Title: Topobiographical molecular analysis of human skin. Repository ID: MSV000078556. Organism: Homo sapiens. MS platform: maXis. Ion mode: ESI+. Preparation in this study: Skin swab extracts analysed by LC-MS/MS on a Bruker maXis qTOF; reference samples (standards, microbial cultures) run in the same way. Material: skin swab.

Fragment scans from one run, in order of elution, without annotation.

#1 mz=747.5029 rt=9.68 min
747.500 | 10000
745.535 | 2430
744.532 | 2321
575.357 | 571
572.390 | 1086
403.209 | 1824
311.291 | 516
310.281 | 645
309.278 | 2321
307.255 | 645
269.101 | 516
252.094 | 792
251.090 | 1179
244.134 | 516
233.083 | 626
215.070 | 608
206.088 | 663
205.084 | 1068
161.071 | 626
141.061 | 497
110.069 | 497
95.088 | 534

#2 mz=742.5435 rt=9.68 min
740.602 | 1479
665.485 | 1639
553.373 | 3345
550.405 | 2444
485.288 | 1511
441.248 | 1383
438.278 | 2283
382.224 | 1672
381.225 | 5918
326.156 | 3633
309.272 | 2090
308.149 | 1929
305.166 | 1383
269.101 | 10000
251.090 | 3538
244.132 | 1447
233.079 | 2861
215.067 | 1383
205.084 | 3152
189.088 | 1801
187.072 | 2798
127.076 | 1962

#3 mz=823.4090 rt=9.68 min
823.406 | 10000
821.533 | 1193
820.725 | 852
820.411 | 938
819.390 | 1136
803.427 | 966
748.583 | 1221
599.273 | 824
574.374 | 852
464.292 | 1136
449.234 | 909
417.227 | 909
365.137 | 1278
352.175 | 1534
337.108 | 994
316.158 | 938
288.157 | 3267
273.030 | 1648
270.152 | 881
242.151 | 881
193.139 | 852
147.115 | 852

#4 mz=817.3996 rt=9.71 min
817.397 | 10000
815.654 | 1019
815.588 | 977
814.667 | 977
814.624 | 786
814.434 | 616
813.612 | 722
801.427 | 1189
747.526 | 701
599.275 | 658
496.291 | 616
407.216 | 743
389.217 | 722
365.138 | 1019
361.207 | 616
357.158 | 616
274.177 | 807
269.721 | 658
205.121 | 573
145.120 | 1040
139.117 | 658
120.132 | 573

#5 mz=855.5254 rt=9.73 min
855.523 | 10000
853.630 | 200
853.585 | 285
852.713 | 238
852.579 | 575
851.577 | 894
734.474 | 260
733.490 | 179
599.281 | 204
578.302 | 196
546.243 | 191
545.241 | 196
378.198 | 175
377.189 | 191
345.124 | 196
325.889 | 153
313.300 | 179
312.295 | 289
311.294 | 511
178.091 | 209
177.088 | 494
105.034 | 507

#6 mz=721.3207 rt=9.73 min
721.320 | 10000
719.505 | 823
714.537 | 1255
381.112 | 823
365.140 | 801
327.762 | 1082
301.215 | 1017
289.235 | 801
284.268 | 1125
283.262 | 4805
272.194 | 1039
270.218 | 779
269.717 | 2446
231.191 | 1147
214.152 | 1407
185.132 | 1125
177.094 | 1818
174.156 | 1061
173.151 | 3247
117.089 | 1472
115.110 | 2273
105.032 | 1061

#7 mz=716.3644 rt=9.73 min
716.357 | 2590
714.498 | 1036
714.381 | 1219
713.988 | 1158
699.337 | 1006
578.294 | 1311
577.295 | 2073
505.234 | 2378
378.198 | 1158
377.198 | 5791
309.280 | 1189
307.261 | 975
289.236 | 1006
283.261 | 3872
269.720 | 1219
243.173 | 1981
193.161 | 1097
178.092 | 1372
177.089 | 10000
173.153 | 2164
123.041 | 1128
105.033 | 5947

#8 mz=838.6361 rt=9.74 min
838.632 | 10000
836.860 | 636
836.714 | 1002
836.565 | 790
835.708 | 1619
835.561 | 1156
834.696 | 1002
542.121 | 828
541.122 | 1735
347.278 | 693
338.100 | 867
311.296 | 1176
310.286 | 674
309.274 | 1792
291.218 | 771
291.074 | 1137
270.247 | 809
231.193 | 1272
173.153 | 1445
117.094 | 1176
115.112 | 1445
101.095 | 790

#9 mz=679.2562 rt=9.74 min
677.607 | 595
677.545 | 288
676.605 | 933
641.450 | 347
608.934 | 268
417.300 | 436
367.140 | 387
366.138 | 2976
365.134 | 10000
361.236 | 615
359.948 | 288
347.282 | 307
339.106 | 288
338.104 | 883
337.104 | 5229
311.287 | 278
307.259 | 407
284.265 | 615
283.262 | 1716
268.134 | 278
175.137 | 288
108.084 | 327

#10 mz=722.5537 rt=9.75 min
722.551 | 10000
720.890 | 265
720.632 | 2007
720.490 | 311
720.215 | 444
719.875 | 272
715.039 | 318
714.538 | 596
714.040 | 450
381.108 | 490
365.134 | 311
337.110 | 298
327.756 | 278
284.264 | 583
283.261 | 2583
269.726 | 265
207.141 | 252
177.088 | 331
174.157 | 238
173.150 | 1126
117.090 | 622
115.111 | 371

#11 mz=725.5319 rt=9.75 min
725.533 | 6914
723.556 | 3826
723.323 | 1322
723.051 | 10000
722.550 | 9697
722.323 | 5376
722.214 | 477
721.543 | 791
721.316 | 1766
717.015 | 455
714.544 | 596
714.037 | 1051
381.108 | 531
365.133 | 878
338.106 | 477
337.105 | 618
284.267 | 585
283.261 | 682
231.192 | 899
173.154 | 1127
159.142 | 509
115.111 | 921

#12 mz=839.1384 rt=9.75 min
839.134 | 10000
837.616 | 1541
836.651 | 693
836.546 | 1017
835.685 | 678
835.553 | 801
541.116 | 1603
346.162 | 1248
310.282 | 863
309.281 | 863
300.153 | 616
291.076 | 1063
289.241 | 524
283.258 | 555
233.168 | 878
231.195 | 755
227.198 | 508
173.152 | 878
167.106 | 539
133.085 | 693
117.088 | 678
115.109 | 1587

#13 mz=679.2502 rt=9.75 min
677.601 | 529
677.564 | 518
677.503 | 529
677.431 | 662
676.609 | 485
676.505 | 419
663.458 | 309
663.413 | 353
659.588 | 331
641.446 | 309
410.388 | 320
367.137 | 463
366.137 | 2283
365.134 | 10000
338.108 | 1257
337.102 | 5415
327.775 | 287
284.266 | 562
283.262 | 2437
173.153 | 419
141.096 | 276
99.082 | 287

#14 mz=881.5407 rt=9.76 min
881.536 | 10000
879.708 | 407
879.592 | 318
878.726 | 477
878.596 | 467
877.580 | 497
759.500 | 263
600.275 | 223
577.301 | 184
546.243 | 283
545.229 | 293
538.433 | 194
378.199 | 248
377.195 | 308
345.128 | 412
338.311 | 343
337.306 | 551
178.093 | 288
177.090 | 591
123.043 | 338
111.042 | 189
105.031 | 352

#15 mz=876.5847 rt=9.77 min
876.582 | 10000
737.518 | 797
666.471 | 1035
665.474 | 797
578.296 | 1121
577.302 | 1940
546.244 | 776
545.234 | 1121
537.412 | 1229
466.356 | 840
378.207 | 797
377.193 | 4849
338.315 | 1337
337.308 | 6055
201.115 | 991
183.103 | 862
178.092 | 2091
177.088 | 7222
155.126 | 797
123.044 | 1121
107.082 | 884
105.031 | 2932

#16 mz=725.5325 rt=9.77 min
725.529 | 7129
723.550 | 3606
723.453 | 410
723.326 | 548
723.053 | 10000
722.552 | 7769
722.320 | 1691
722.036 | 277
721.869 | 383
721.317 | 608
716.516 | 357
714.536 | 515
714.034 | 403
381.108 | 542
337.099 | 502
283.259 | 357
251.183 | 310
233.170 | 337
231.195 | 542
173.152 | 575
117.089 | 608
115.111 | 410

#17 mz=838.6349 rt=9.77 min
838.632 | 10000
836.706 | 1079
835.702 | 1277
835.549 | 1600
821.428 | 953
714.537 | 684
542.115 | 1133
541.112 | 1960
429.284 | 953
371.234 | 756
365.176 | 1133
364.174 | 3057
347.168 | 792
346.165 | 2374
318.168 | 1547
311.290 | 701
310.277 | 1025
309.281 | 1547
300.158 | 1007
173.153 | 3040
117.090 | 2374
115.110 | 1619

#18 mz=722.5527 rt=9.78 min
722.551 | 10000
720.631 | 1192
720.542 | 202
719.868 | 230
717.511 | 188
716.522 | 225
714.534 | 244
714.046 | 249
561.398 | 239
381.110 | 413
327.770 | 206
284.264 | 418
283.262 | 1943
233.174 | 357
232.197 | 230
231.192 | 403
177.089 | 216
175.132 | 352
174.163 | 202
173.152 | 981
117.089 | 751
115.111 | 526

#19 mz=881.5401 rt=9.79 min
881.538 | 10000
879.646 | 445
879.580 | 463
878.593 | 623
877.580 | 1121
844.102 | 534
719.489 | 534
666.455 | 712
570.750 | 427
568.368 | 445
546.229 | 551
545.232 | 676
378.202 | 463
345.129 | 427
319.141 | 463
310.288 | 551
309.281 | 836
264.099 | 427
177.088 | 1531
149.128 | 498
122.108 | 498
105.032 | 729

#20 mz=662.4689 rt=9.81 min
662.466 | 10000
660.569 | 1494
660.509 | 1331
659.508 | 2038
469.323 | 1033
459.367 | 951
377.189 | 1059
366.134 | 1087
365.137 | 3886
348.254 | 897
337.105 | 1087
311.284 | 1250
309.275 | 1848
283.260 | 1331
281.245 | 924
272.196 | 1385
227.202 | 951
225.070 | 1141
197.080 | 1114
179.072 | 951
161.058 | 1223
133.061 | 897

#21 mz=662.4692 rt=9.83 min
662.467 | 10000
660.479 | 621
659.503 | 488
658.501 | 637
437.205 | 592
430.909 | 473
377.187 | 710
365.131 | 1909
337.105 | 1184
309.279 | 873
298.734 | 577
227.201 | 503
227.089 | 681
226.076 | 681
225.073 | 681
207.063 | 637
189.048 | 562
173.152 | 621
163.069 | 503
161.058 | 1110
151.079 | 473
135.116 | 488

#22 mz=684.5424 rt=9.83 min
684.543 | 9287
682.589 | 1107
681.573 | 1976
572.861 | 1107
468.341 | 1976
467.333 | 1976
401.232 | 1858
381.251 | 1146
367.136 | 1383
355.208 | 1976
339.104 | 1265
337.196 | 1305
337.104 | 1344
323.260 | 1186
310.280 | 2015
309.276 | 10000
307.265 | 1581
299.243 | 1186
269.717 | 1462
225.074 | 2332
135.113 | 1186
95.049 | 1067

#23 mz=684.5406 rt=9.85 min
684.537 | 10000
682.626 | 699
682.554 | 887
681.573 | 1639
579.456 | 833
468.340 | 833
467.334 | 2366
411.360 | 726
367.139 | 995
365.139 | 833
339.114 | 968
337.098 | 1156
311.290 | 726
310.280 | 995
309.279 | 2205
226.085 | 726
225.072 | 2715
214.147 | 672
173.152 | 1183
161.057 | 968
141.110 | 672
107.047 | 672

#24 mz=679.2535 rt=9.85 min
677.601 | 353
677.439 | 3257
676.611 | 475
676.505 | 279
675.515 | 335
443.831 | 251
377.235 | 251
367.139 | 484
366.140 | 2959
365.134 | 10000
365.077 | 279
338.213 | 242
338.104 | 967
337.104 | 4390
322.199 | 233
289.231 | 344
283.262 | 865
220.098 | 326
215.176 | 233
186.134 | 233
115.109 | 353
113.091 | 233

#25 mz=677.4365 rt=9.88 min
677.440 | 2168
675.518 | 498
396.290 | 332
366.141 | 3196
365.134 | 10000
341.265 | 221
339.108 | 343
338.109 | 1294
337.104 | 6196
334.217 | 299
327.081 | 243
318.186 | 243
299.237 | 266
286.190 | 310
284.266 | 597
283.258 | 464
282.245 | 221
255.241 | 221
248.831 | 276
231.194 | 232
226.953 | 221
173.158 | 232

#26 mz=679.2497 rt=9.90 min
677.436 | 753
663.462 | 207
498.819 | 207
423.345 | 216
419.932 | 226
367.138 | 470
366.138 | 2211
365.203 | 226
365.135 | 10000
363.161 | 216
338.104 | 1364
337.103 | 5532
303.940 | 216
301.125 | 207
283.266 | 442
280.894 | 273
243.081 | 207
226.954 | 216
163.078 | 207
143.102 | 207
117.094 | 226

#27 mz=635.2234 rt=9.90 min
633.516 | 1333
597.634 | 980
575.295 | 902
571.976 | 823
509.290 | 784
366.140 | 1059
365.136 | 1921
355.207 | 863
352.895 | 823
351.250 | 863
339.108 | 1059
338.104 | 6353
337.104 | 10000
321.161 | 863
293.896 | 784
264.120 | 1726
225.080 | 823
199.106 | 784
177.118 | 980
161.055 | 1294
158.961 | 902
97.103 | 784

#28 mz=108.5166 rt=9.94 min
100.011 | 10000
99.013 | 3999
98.957 | 3691
98.011 | 4614
90.006 | 3538
89.017 | 3076

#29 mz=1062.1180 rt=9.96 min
629.813 | 950
588.715 | 950
493.796 | 950
448.257 | 912
448.093 | 912
420.168 | 912
355.099 | 1064
261.142 | 875
245.153 | 875
244.817 | 989
237.142 | 950
234.153 | 912
211.147 | 1027
195.106 | 950
182.098 | 989
167.088 | 989
142.110 | 950
141.112 | 10000
134.110 | 1027
113.093 | 950
112.084 | 989
105.032 | 1711

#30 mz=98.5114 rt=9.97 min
91.006 | 8076
90.005 | 10000
89.009 | 9616

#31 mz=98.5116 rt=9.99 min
90.006 | 10000

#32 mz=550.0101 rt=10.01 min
550.005 | 663
541.505 | 806
540.497 | 806
539.502 | 1649
539.002 | 2688
538.501 | 7637
537.003 | 753
532.006 | 645
527.994 | 1666
527.492 | 2401
526.990 | 10000
525.994 | 1344
517.988 | 663
509.990 | 591
508.982 | 1111
482.758 | 538
337.105 | 1039
149.059 | 573
133.969 | 1379
119.956 | 609
115.958 | 2401
113.963 | 573
